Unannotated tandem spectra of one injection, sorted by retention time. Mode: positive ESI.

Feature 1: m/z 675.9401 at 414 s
118.1282:0.099,
143.1197:0.094,
184.0779:0.181,
212.1657:0.382,
271.1354:0.056,
271.1782:0.066,
283.2023:0.823,
284.2051:0.158,
285.2045:0.060,
299.1725:0.200,
328.1636:0.059,
354.2752:0.128,
355.2777:0.054,
356.1916:0.203,
382.2695:1.000,
383.2756:0.252,
384.2253:0.115,
413.2130:0.100,
441.2832:0.141,
455.2552:0.086,
467.3204:0.591,
468.3236:0.142,
469.2769:0.222,
469.3267:0.058,
512.2780:0.103,
581.3632:0.099,
586.3945:0.072,
597.3315:0.229

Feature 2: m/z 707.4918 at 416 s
96.0955:0.007,
97.0688:0.005,
107.0561:0.007,
133.0858:0.006,
134.0958:0.005,
147.0403:0.005,
184.0737:0.064,
229.1472:0.006,
236.1414:0.005,
261.1449:0.009,
263.1226:0.005,
277.2136:0.006,
284.3371:0.005,
299.1389:0.008,
373.2091:0.006,
377.3154:0.005,
446.3406:0.008,
525.2948:0.006,
563.4957:0.009,
603.3367:0.006,
707.4933:1.000

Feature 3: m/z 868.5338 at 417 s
109.1065:0.181,
146.9855:0.696,
184.0764:0.727,
245.0176:0.400,
304.0916:0.702,
318.1087:0.297,
329.1135:0.184,
388.1836:0.188,
415.2280:0.184,
445.2585:1.000,
446.2612:0.358,
539.2407:0.268,
569.2482:0.411,
579.3712:0.461,
597.3821:0.537,
598.3163:0.246,
598.3709:0.205,
608.3444:0.185,
611.3150:0.197,
628.3340:0.185,
667.4193:0.372,
667.4578:0.264,
721.3707:0.525,
722.3729:0.180,
740.4261:0.205,
780.4421:0.533,
781.4402:0.392,
868.5320:0.579

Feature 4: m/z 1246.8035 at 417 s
184.0760:0.009,
868.5288:0.007,
1042.6584:0.010,
1043.6765:0.011,
1246.8052:1.000

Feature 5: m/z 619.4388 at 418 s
125.9947:0.015,
212.1636:0.017,
269.9385:0.017,
287.9482:0.016,
289.9457:0.019,
290.9281:0.013,
291.9349:0.012,
311.9465:0.013,
331.9547:0.049,
333.9493:0.015,
349.9661:0.012,
351.9599:0.037,
353.9543:0.017,
391.9732:0.017,
393.9702:0.091,
395.9657:0.021,
413.9764:0.067,
415.9750:0.048,
455.9868:0.091,
457.9832:0.032,
475.9950:0.103,
477.9906:0.162,
478.9809:0.015,
494.0038:0.016,
540.0066:0.451,
541.0100:0.031,
558.0175:0.158,
619.4401:1.000

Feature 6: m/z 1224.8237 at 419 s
299.1723:0.063,
340.2578:0.062,
368.2535:0.332,
369.2528:0.103,
384.2234:0.059,
453.3051:0.786,
454.3113:0.209,
469.2784:0.116,
510.3295:0.137,
511.3415:0.051,
540.3169:0.077,
567.3513:0.443,
568.3568:0.175,
666.4196:0.670,
667.4249:0.262,
668.4167:0.049,
751.4731:1.000,
752.4760:0.484,
753.4805:0.080,
772.5228:0.107,
773.5341:0.062,
808.4989:0.457,
809.4996:0.177,
810.5039:0.050,
921.5823:0.547,
922.5800:0.303,
923.5817:0.080,
1020.6931:0.094

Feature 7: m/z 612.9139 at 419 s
129.1043:0.068,
133.0890:0.173,
177.1149:0.227,
184.1729:0.191,
212.1650:0.604,
214.1211:0.078,
242.1527:0.074,
257.1180:0.149,
269.1844:1.000,
270.1906:0.212,
270.2162:0.356,
271.1768:0.193,
271.2190:0.079,
299.1749:0.222,
328.2068:0.079,
340.2569:0.348,
341.2596:0.073,
356.1892:0.224,
367.2310:0.087,
368.2534:0.901,
369.2549:0.145,
370.2104:0.123,
415.2543:0.103,
441.2821:0.179,
453.3073:0.319,
469.2739:0.192,
568.3781:0.271,
569.3832:0.172

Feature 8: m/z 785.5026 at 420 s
184.0751:1.000,
185.0784:0.059,
395.2384:0.086,
396.2424:0.026,
413.2492:0.096,
581.3635:0.048,
599.3741:0.061,
785.5028:0.299

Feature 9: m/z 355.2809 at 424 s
98.0581:0.038,
99.0636:0.041,
107.0546:0.039,
117.0785:0.038,
121.0297:0.051,
126.1400:0.046,
135.0774:0.040,
145.1113:0.042,
147.0799:0.041,
173.0872:0.045,
184.0755:0.097,
184.1190:0.040,
189.1372:0.054,
191.1541:0.044,
206.1888:0.066,
209.1055:0.046,
225.1070:0.040,
227.1045:0.048,
232.2170:0.050,
234.2250:0.042,
235.2345:0.040,
296.3299:0.250,
297.3263:0.077,
298.3356:0.050,
336.3769:0.040,
338.3758:1.000,
339.3836:0.154,
355.2807:0.953

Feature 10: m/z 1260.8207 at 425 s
141.0925:0.025,
184.0720:0.078,
241.1369:0.021,
293.2248:0.020,
299.1678:0.020,
299.3633:0.025,
355.1990:0.028,
356.2224:0.025,
408.4491:0.023,
503.2632:0.022,
546.3834:0.022,
573.5136:0.025,
575.4990:0.034,
604.5331:0.025,
666.6295:0.039,
722.1392:0.021,
762.5721:0.020,
774.5195:0.026,
775.5361:0.028,
782.5486:0.024,
786.6033:0.070,
790.5181:0.046,
809.5797:0.020,
1056.6802:0.025,
1246.8469:0.021,
1260.8251:1.000

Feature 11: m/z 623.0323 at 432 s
125.9955:0.041,
204.9760:0.039,
269.9383:0.038,
287.9473:0.058,
289.9415:0.076,
290.9289:0.057,
291.9388:0.049,
311.9467:0.040,
329.9571:0.053,
331.9538:0.134,
333.9474:0.043,
351.9595:0.114,
353.9564:0.047,
373.9617:0.049,
393.9700:0.240,
395.9652:0.050,
413.9763:0.144,
415.9718:0.148,
455.9865:0.215,
457.9837:0.065,
475.9919:0.248,
477.9883:0.399,
478.9851:0.049,
540.0057:1.000,
541.0056:0.123,
558.0158:0.387,
559.0135:0.044,
623.0317:0.858

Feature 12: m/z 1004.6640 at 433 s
270.1288:0.006,
368.2470:0.007,
467.3288:0.006,
468.3261:0.009,
524.3263:0.006,
525.3593:0.006,
758.5152:0.042,
759.5123:0.035,
760.5027:0.007,
760.5509:0.007,
944.6507:0.008,
945.6328:0.011,
1004.6649:1.000

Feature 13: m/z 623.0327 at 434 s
287.9500:0.049,
289.9430:0.062,
290.9272:0.041,
291.9401:0.050,
331.9538:0.127,
333.9491:0.047,
349.9645:0.036,
351.9598:0.059,
353.9563:0.055,
373.9627:0.043,
393.9704:0.208,
395.9669:0.036,
413.9773:0.159,
415.9731:0.134,
455.9867:0.189,
457.9822:0.078,
475.9920:0.270,
477.9895:0.372,
478.9886:0.050,
540.0067:1.000,
541.0098:0.111,
558.0164:0.350,
559.0167:0.060,
623.0319:0.921

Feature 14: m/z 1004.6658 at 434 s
157.1321:0.029,
164.0215:0.029,
168.9669:0.030,
184.0738:0.114,
185.1754:0.032,
218.1164:0.030,
267.0088:0.037,
302.1964:0.034,
329.1116:0.030,
336.7542:0.029,
395.2251:0.051,
424.2747:0.029,
425.3785:0.029,
449.2655:0.030,
466.2314:0.044,
467.3409:0.050,
559.3173:0.033,
603.6102:0.029,
648.2506:0.035,
700.3129:0.030,
758.5072:0.052,
814.4645:0.033,
821.3737:0.035,
846.5516:0.031,
944.6325:0.031,
960.2908:0.039,
1002.7187:0.030,
1004.6635:1.000

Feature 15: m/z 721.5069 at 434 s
97.1074:0.012,
109.1057:0.028,
113.0994:0.015,
164.0084:0.021,
170.1137:0.012,
179.0312:0.011,
184.0747:0.077,
193.1120:0.010,
236.1506:0.013,
239.2371:0.015,
247.2415:0.011,
265.2581:0.014,
282.2777:0.012,
298.1716:0.012,
313.2658:0.017,
314.2720:0.011,
328.1153:0.013,
339.2870:0.019,
461.3732:0.014,
577.5159:0.138,
578.5209:0.056,
579.5043:0.028,
580.5317:0.011,
599.5092:0.023,
600.5107:0.011,
621.4793:0.015,
719.5561:0.012,
721.5074:1.000

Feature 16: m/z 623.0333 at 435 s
269.9394:0.037,
287.9471:0.043,
289.9428:0.068,
331.9546:0.106,
351.9573:0.079,
373.9614:0.040,
393.9702:0.193,
413.9748:0.159,
415.9708:0.135,
455.9866:0.190,
457.9816:0.056,
475.9923:0.187,
477.9887:0.368,
478.9886:0.043,
540.0057:0.891,
541.0083:0.113,
558.0176:0.325,
559.0148:0.037,
623.0325:1.000

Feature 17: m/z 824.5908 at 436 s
127.1158:0.095,
184.0756:1.000,
185.0813:0.091,
200.1292:0.099,
236.1509:0.628,
260.1503:0.092,
315.2307:0.165,
395.2386:0.129,
442.2800:0.105,
478.3541:0.118,
494.3524:0.233,
496.3600:0.412,
512.3572:0.658,
513.3580:0.137,
561.4958:0.111,
566.3701:0.116,
571.4706:0.390,
572.4784:0.133,
581.3615:0.094,
702.4955:0.130,
718.4874:0.193,
756.5699:0.161,
757.5796:0.166,
770.5627:0.096,
772.5689:0.541,
773.5746:0.184,
774.5746:0.157,
788.5659:0.202

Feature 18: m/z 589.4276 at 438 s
179.1186:0.006,
213.1061:0.007,
304.2637:0.006,
305.2666:0.006,
411.3640:0.008,
418.2783:0.006,
589.4282:1.000

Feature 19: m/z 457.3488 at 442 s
110.1008:0.008,
116.0695:0.006,
121.1060:0.007,
137.1372:0.007,
165.0885:0.006,
175.1270:0.012,
189.1678:0.009,
200.1136:0.006,
203.1418:0.006,
216.1539:0.006,
241.9863:0.006,
257.1976:0.006,
261.1352:0.007,
262.1311:0.010,
273.1817:0.006,
334.3553:0.007,
455.3509:0.011,
457.3480:1.000

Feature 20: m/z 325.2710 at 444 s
105.0789:0.157,
107.0551:0.213,
120.0527:0.146,
140.1453:0.157,
146.0358:0.157,
167.0953:0.148,
179.1067:0.209,
181.1219:0.748,
200.0551:0.117,
214.0802:0.139,
252.1079:0.133,
325.2690:1.000

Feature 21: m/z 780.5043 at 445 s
109.1069:0.032,
119.0897:0.022,
120.9699:0.048,
146.9853:0.047,
184.0746:1.000,
185.0781:0.076,
207.9994:0.442,
236.1491:0.026,
239.2379:0.046,
241.1952:0.029,
255.1651:0.022,
282.2803:0.029,
313.2729:0.138,
314.2764:0.039,
315.2322:0.026,
467.3713:0.056,
468.3736:0.023,
479.3690:0.098,
480.3823:0.024,
493.3797:0.040,
571.4706:0.121,
572.4720:0.062,
573.4847:0.032,
575.5004:0.062,
576.5067:0.023,
597.4755:0.026,
762.6240:0.041,
763.6209:0.028

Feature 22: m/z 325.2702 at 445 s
106.0772:0.287,
109.1010:0.351,
116.0772:0.267,
163.1230:0.752,
164.0542:0.416,
189.1351:0.263,
191.1762:0.287,
255.2318:0.267,
268.3081:0.282,
284.2939:0.406,
284.3329:1.000,
325.2666:0.737

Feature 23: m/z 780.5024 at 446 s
95.0919:0.042,
109.1072:0.036,
120.9705:0.031,
121.1040:0.029,
135.1207:0.040,
137.0987:0.029,
153.1298:0.035,
184.0751:1.000,
185.0781:0.043,
208.0000:0.394,
236.1530:0.030,
239.2368:0.109,
255.1631:0.033,
275.2003:0.034,
282.2771:0.050,
313.2736:0.223,
314.2777:0.058,
467.3720:0.083,
477.3893:0.030,
479.3727:0.194,
480.3758:0.060,
493.3877:0.100,
494.3930:0.049,
495.3675:0.033,
571.4700:0.148,
572.4757:0.069,
575.5081:0.052,
762.6275:0.052

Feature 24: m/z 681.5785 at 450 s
97.0860:0.029,
113.0763:0.042,
115.0912:1.000,
116.0742:0.200,
121.1072:0.036,
133.1030:0.085,
135.1203:0.054,
141.0718:0.034,
159.0775:0.100,
184.0709:0.109,
211.2191:0.030,
219.2120:0.045,
237.2215:0.179,
306.2737:0.054,
333.2878:0.138,
351.2993:0.580,
352.2198:0.033,
352.2895:0.345,
353.2870:0.088,
368.3011:0.034,
369.3091:0.483,
370.3121:0.075,
382.2675:0.043,
387.3143:0.053,
388.3347:0.038,
679.3483:0.028,
679.4225:0.095,
681.5831:0.201

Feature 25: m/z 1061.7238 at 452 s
199.1155:0.016,
243.1466:0.011,
282.1765:0.012,
344.2411:0.014,
345.2079:0.011,
370.2491:0.013,
421.2773:0.014,
422.3215:0.014,
423.2695:0.054,
425.2892:0.025,
427.2445:0.033,
443.2248:0.012,
453.2821:0.012,
507.3284:0.015,
560.3423:0.018,
568.3277:0.016,
575.5060:0.025,
605.3360:0.011,
659.2725:0.014,
709.3231:0.011,
769.4578:0.012,
829.5472:0.038,
830.5392:0.022,
831.5861:0.018,
1058.5867:0.011,
1058.6642:0.019,
1059.6653:0.014,
1061.7211:1.000

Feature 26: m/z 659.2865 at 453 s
125.1049:0.022,
129.1259:0.021,
169.0870:0.016,
181.1642:0.016,
184.0732:0.046,
236.1472:0.024,
257.0846:0.018,
265.1951:0.017,
267.1245:0.052,
292.0883:0.019,
293.1575:0.017,
312.3698:0.016,
347.3079:0.016,
358.2098:0.016,
392.1630:0.024,
394.1695:0.017,
404.0935:0.019,
525.1889:0.016,
525.8003:0.016,
527.1995:0.020,
539.4862:0.017,
561.4911:0.018,
562.4978:0.034,
582.2481:0.033,
583.2550:0.020,
656.5212:0.018,
657.4963:0.016,
659.2895:1.000

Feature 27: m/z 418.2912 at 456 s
105.0394:0.052,
123.1207:0.039,
149.0278:0.041,
151.0744:0.039,
153.0976:0.048,
183.0680:0.039,
184.0692:0.077,
193.1318:0.049,
200.1277:0.040,
202.1076:0.115,
234.1104:0.041,
247.0031:0.044,
304.1521:0.046,
306.1614:0.108,
340.2915:0.038,
362.2217:0.103,
418.2898:1.000

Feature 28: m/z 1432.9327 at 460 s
184.0747:0.011,
575.5027:0.348,
576.5062:0.148,
577.5135:0.038,
716.5224:0.235,
717.5244:0.095,
718.5355:0.038,
719.5350:0.009,
782.5696:0.008,
804.5493:0.011,
805.5658:0.011,
1042.6639:0.011,
1432.9309:1.000

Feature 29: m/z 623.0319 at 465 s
125.9947:0.035,
269.9409:0.039,
287.9462:0.045,
289.9407:0.063,
290.9279:0.042,
309.9501:0.042,
331.9522:0.103,
333.9497:0.037,
351.9580:0.084,
353.9571:0.047,
373.9637:0.045,
393.9697:0.210,
395.9634:0.039,
413.9756:0.109,
415.9721:0.145,
455.9865:0.185,
457.9826:0.073,
475.9926:0.194,
477.9876:0.380,
478.9938:0.048,
540.0057:0.946,
541.0079:0.102,
558.0162:0.335,
559.0212:0.045,
620.7050:0.082,
623.0311:1.000

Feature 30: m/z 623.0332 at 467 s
269.9377:0.039,
287.9479:0.048,
289.9425:0.070,
290.9284:0.053,
291.9401:0.042,
311.9477:0.042,
331.9535:0.155,
349.9626:0.042,
351.9604:0.116,
353.9553:0.059,
373.9606:0.041,
393.9710:0.202,
395.9668:0.041,
413.9762:0.146,
415.9716:0.145,
455.9865:0.226,
457.9843:0.086,
475.9932:0.205,
477.9893:0.424,
478.9866:0.060,
540.0057:1.000,
541.0102:0.107,
558.0150:0.314,
559.0156:0.043,
620.7015:0.065,
623.0322:0.969

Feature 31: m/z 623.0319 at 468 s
269.9373:0.041,
287.9466:0.043,
289.9420:0.044,
291.9384:0.041,
329.9584:0.039,
331.9549:0.098,
333.9497:0.039,
351.9601:0.074,
353.9580:0.049,
373.9630:0.037,
393.9699:0.211,
395.9664:0.042,
413.9759:0.108,
415.9719:0.121,
455.9862:0.171,
457.9816:0.051,
475.9941:0.192,
477.9898:0.325,
478.9871:0.055,
540.0068:0.951,
541.0086:0.110,
558.0168:0.292,
559.0147:0.055,
620.7079:0.069,
623.0319:1.000

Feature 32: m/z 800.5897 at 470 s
146.9849:0.592,
184.0747:1.000,
236.1499:0.598,
237.1530:0.100,
456.3678:0.150,
474.3779:0.845,
475.3800:0.336,
502.4078:0.200,
510.3385:0.119,
528.3924:0.111,
599.5076:0.268,
621.4825:0.637,
628.4816:0.298,
629.4809:0.123,
640.4832:0.180,
666.4935:0.114,
668.5157:0.122,
730.5609:0.118,
732.5771:0.460,
733.5822:0.266,
745.4812:0.430,
748.5741:0.354,
749.5796:0.284,
750.5790:0.143,
764.6399:0.184,
765.6357:0.111,
766.5850:0.108,
780.6341:0.198

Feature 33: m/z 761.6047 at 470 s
109.1069:0.026,
123.1205:0.020,
184.0755:1.000,
185.0790:0.079,
236.1505:0.074,
239.2388:0.051,
263.2378:0.042,
313.2733:0.048,
337.2743:0.043,
350.2693:0.052,
480.3682:0.040,
498.3795:0.227,
499.3832:0.068,
575.5037:0.632,
576.5067:0.250,
577.5137:0.052,
758.5920:0.023,
759.5978:0.023,
761.6142:0.148

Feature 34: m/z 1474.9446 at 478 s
184.0762:0.152,
185.0796:0.016,
575.5022:0.226,
576.5108:0.088,
577.5126:0.019,
589.5604:0.015,
716.5217:0.185,
717.5297:0.064,
738.5267:0.014,
751.4670:0.018,
752.4875:0.019,
756.5535:0.060,
757.5634:0.050,
758.5703:0.025,
759.5540:0.012,
760.4794:0.017,
760.5817:0.040,
761.5831:0.026,
782.5726:0.143,
783.5743:0.071,
784.5741:0.015,
786.5907:0.013,
786.6163:0.014,
804.5560:0.025,
921.5795:0.038,
922.5868:0.022,
923.5914:0.012,
1474.9493:1.000

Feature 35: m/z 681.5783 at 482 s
115.0911:1.000,
116.0759:0.219,
116.0927:0.136,
117.0830:0.039,
133.1017:0.062,
135.1193:0.046,
159.0819:0.094,
219.2087:0.041,
236.1477:0.036,
237.2236:0.113,
255.2552:0.035,
305.2934:0.066,
309.2958:0.031,
333.2906:0.166,
334.2926:0.050,
351.3011:0.863,
352.2873:0.332,
353.2878:0.062,
367.2996:0.030,
369.3097:0.414,
370.3159:0.146,
371.3144:0.044,
385.3001:0.032,
387.3186:0.106,
678.4277:0.031,
678.7176:0.036,
679.7155:0.030,
681.5764:0.289

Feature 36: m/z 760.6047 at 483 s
95.0917:0.023,
184.0748:1.000,
185.0784:0.076,
236.1502:0.125,
239.2390:0.044,
263.2381:0.035,
313.2715:0.042,
337.2729:0.034,
350.2668:0.042,
480.3678:0.072,
481.3695:0.024,
498.3779:0.415,
499.3808:0.135,
500.3850:0.034,
575.5021:0.531,
576.5063:0.219,
577.5104:0.052,
760.6083:0.556

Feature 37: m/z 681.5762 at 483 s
109.1053:0.034,
114.0588:0.067,
115.0907:1.000,
116.0743:0.228,
133.0993:0.109,
135.1200:0.061,
137.1358:0.037,
141.0683:0.082,
159.0788:0.137,
184.0745:0.047,
236.1523:0.034,
237.2212:0.099,
238.2238:0.045,
254.2478:0.067,
305.2968:0.042,
306.2771:0.085,
309.2895:0.107,
333.2874:0.193,
351.2993:0.597,
352.2870:0.433,
353.2876:0.145,
369.3118:0.577,
370.3169:0.130,
387.3111:0.071,
403.3163:0.037,
678.5790:0.043,
678.7136:0.045,
681.5772:0.483

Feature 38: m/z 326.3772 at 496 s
95.0889:0.030,
114.0953:0.027,
143.0798:0.026,
144.0470:0.039,
170.1562:0.032,
178.0662:0.025,
197.0878:0.039,
214.2218:0.025,
245.0564:0.027,
256.2613:0.030,
270.2712:0.028,
284.3296:0.381,
285.3299:0.109,
286.3086:0.029,
287.3071:0.030,
306.3126:0.054,
324.3227:0.279,
326.3759:1.000

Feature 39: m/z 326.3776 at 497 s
97.0723:0.031,
102.0939:0.022,
121.1010:0.028,
184.0863:0.027,
202.1015:0.030,
243.0827:0.026,
256.2676:0.035,
284.3292:0.076,
307.3203:0.030,
309.2351:0.021,
310.3148:0.037,
324.3286:0.097,
324.3671:0.035,
326.3761:1.000

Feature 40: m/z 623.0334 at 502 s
269.9391:0.037,
289.9450:0.067,
291.9366:0.040,
329.9558:0.039,
331.9534:0.108,
333.9462:0.045,
351.9593:0.097,
353.9522:0.038,
393.9696:0.203,
395.9614:0.035,
413.9756:0.147,
415.9707:0.151,
455.9872:0.180,
457.9829:0.052,
475.9912:0.216,
477.9900:0.360,
478.9864:0.041,
540.0048:0.924,
541.0085:0.135,
558.0173:0.339,
620.7078:0.242,
623.0316:1.000

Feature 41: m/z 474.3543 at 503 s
97.0695:0.010,
127.0776:0.011,
133.1049:0.019,
136.1153:0.009,
155.0761:0.017,
169.0889:0.015,
170.1063:0.009,
184.0685:0.013,
187.0772:0.016,
199.0964:0.009,
229.1230:0.013,
250.1075:0.029,
360.2211:0.014,
361.1875:0.013,
362.2301:0.431,
363.2308:0.091,
364.2378:0.009,
413.2697:0.020,
419.3351:0.009,
472.3448:0.011,
474.3524:1.000

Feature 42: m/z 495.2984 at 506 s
242.2874:0.005,
300.3232:0.005,
492.5472:0.008,
493.5629:0.006,
495.2979:1.000

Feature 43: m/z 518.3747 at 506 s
249.0702:0.078,
305.1298:0.365,
306.1323:0.049,
361.1911:1.000,
362.1926:0.176,
363.1970:0.027,
417.2553:0.355,
418.2575:0.096,
473.3164:0.095,
474.3223:0.030

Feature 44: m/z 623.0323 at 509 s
269.9393:0.050,
287.9489:0.040,
289.9435:0.048,
290.9313:0.042,
331.9560:0.103,
351.9611:0.076,
353.9565:0.050,
393.9723:0.190,
413.9804:0.112,
415.9745:0.111,
455.9890:0.169,
457.9849:0.065,
475.9948:0.196,
477.9907:0.403,
478.9913:0.051,
540.0076:0.900,
541.0106:0.107,
558.0186:0.297,
559.0206:0.037,
620.7075:0.300,
623.0325:1.000

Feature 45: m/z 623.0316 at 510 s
269.9377:0.036,
287.9471:0.052,
289.9427:0.061,
290.9286:0.039,
329.9563:0.035,
331.9543:0.096,
333.9467:0.038,
349.9633:0.041,
351.9597:0.077,
353.9553:0.048,
391.9755:0.042,
393.9692:0.216,
395.9667:0.049,
413.9771:0.131,
415.9728:0.144,
455.9866:0.186,
457.9839:0.055,
475.9919:0.204,
477.9893:0.373,
478.9850:0.051,
540.0055:1.000,
541.0067:0.112,
558.0166:0.356,
559.0214:0.040,
620.7066:0.293,
623.0316:0.946

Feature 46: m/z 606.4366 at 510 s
121.1055:0.058,
189.1251:0.064,
190.1244:0.120,
207.1356:0.077,
216.1393:0.056,
217.1221:0.389,
218.1243:0.078,
234.1440:0.064,
235.1326:0.290,
236.1403:0.125,
258.1502:0.441,
259.1561:0.154,
276.1596:1.000,
277.1595:0.090,
294.1663:0.056,
296.3320:0.082,
304.1528:0.066,
322.1630:0.419,
323.1674:0.180,
323.3256:0.073,
336.1815:0.375,
337.1794:0.094,
352.3954:0.064,
364.1743:0.189,
434.2882:0.393,
435.2898:0.082,
494.3165:0.076,
606.4336:0.182

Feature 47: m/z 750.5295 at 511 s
95.0906:0.097,
109.1049:0.101,
164.0103:0.073,
180.1413:0.115,
184.0741:0.314,
185.0770:0.083,
236.1513:0.085,
239.2384:0.169,
245.2245:0.107,
263.2377:0.059,
313.2717:0.200,
314.2751:0.071,
352.1513:0.115,
460.3619:0.092,
467.3723:0.321,
468.3743:0.146,
479.3749:0.093,
486.3788:0.068,
498.3767:0.077,
575.5029:1.000,
576.5062:0.443,
577.5102:0.097,
605.5502:0.210,
606.5544:0.289,
607.5539:0.127,
609.5094:0.056,
709.5223:0.068,
748.6071:0.192

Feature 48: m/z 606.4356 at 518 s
176.1084:0.021,
189.1298:0.042,
192.0686:0.049,
216.1391:0.029,
217.1227:0.050,
230.1543:0.031,
235.1305:0.036,
258.1476:0.078,
262.1443:0.035,
263.1305:0.032,
276.1594:0.339,
277.1643:0.049,
280.1536:0.026,
296.3272:0.039,
304.1537:0.248,
305.1592:0.028,
322.1652:1.000,
323.1669:0.184,
323.3291:0.028,
324.1679:0.029,
352.3935:0.031,
388.2876:0.034,
416.2782:0.033,
434.2895:0.180,
435.2878:0.057,
546.4114:0.071,
590.6589:0.026,
606.4387:0.062

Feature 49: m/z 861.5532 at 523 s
149.0624:0.066,
163.1149:0.101,
205.1254:0.030,
219.1744:0.066,
267.1219:0.057,
283.0187:0.029,
415.1746:1.000,
416.1785:0.224,
417.1817:0.039,
471.2376:0.852,
472.2410:0.232,
473.2470:0.050,
527.3004:0.746,
528.3046:0.256,
529.3035:0.052,
563.2277:0.209,
564.2313:0.074,
581.2379:0.122,
582.2416:0.051,
583.3636:0.061,
619.2896:0.126,
620.2946:0.034,
637.2996:0.043,
675.3532:0.110,
676.3581:0.045,
731.4161:0.112,
732.4258:0.039,
861.5568:0.051

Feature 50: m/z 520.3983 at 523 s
149.0991:0.120,
163.1142:0.042,
181.1218:0.034,
190.1254:0.132,
191.1088:0.240,
192.1136:0.026,
208.1352:0.039,
209.1177:0.084,
232.1342:0.110,
233.1350:0.023,
237.1143:0.022,
250.1443:1.000,
251.1488:0.141,
270.3191:0.021,
278.1400:0.197,
279.1455:0.033,
296.1498:0.166,
297.1508:0.024,
408.2729:0.100,
520.3975:0.194

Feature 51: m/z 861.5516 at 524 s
149.0619:0.095,
163.1140:0.166,
184.0732:0.071,
219.1770:0.130,
259.1709:0.104,
267.1229:0.082,
283.0188:0.577,
284.0150:0.069,
415.1753:1.000,
416.1787:0.219,
471.2389:0.811,
472.2396:0.160,
473.2513:0.073,
527.3024:0.656,
528.3024:0.250,
529.3113:0.051,
563.2261:0.190,
564.2338:0.057,
575.4971:0.052,
576.5098:0.074,
581.2292:0.134,
582.2499:0.051,
583.3615:0.100,
619.2891:0.118,
620.2948:0.065,
675.3524:0.187,
731.4225:0.104,
861.5569:0.068

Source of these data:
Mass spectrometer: impact
Run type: blank
Dataset: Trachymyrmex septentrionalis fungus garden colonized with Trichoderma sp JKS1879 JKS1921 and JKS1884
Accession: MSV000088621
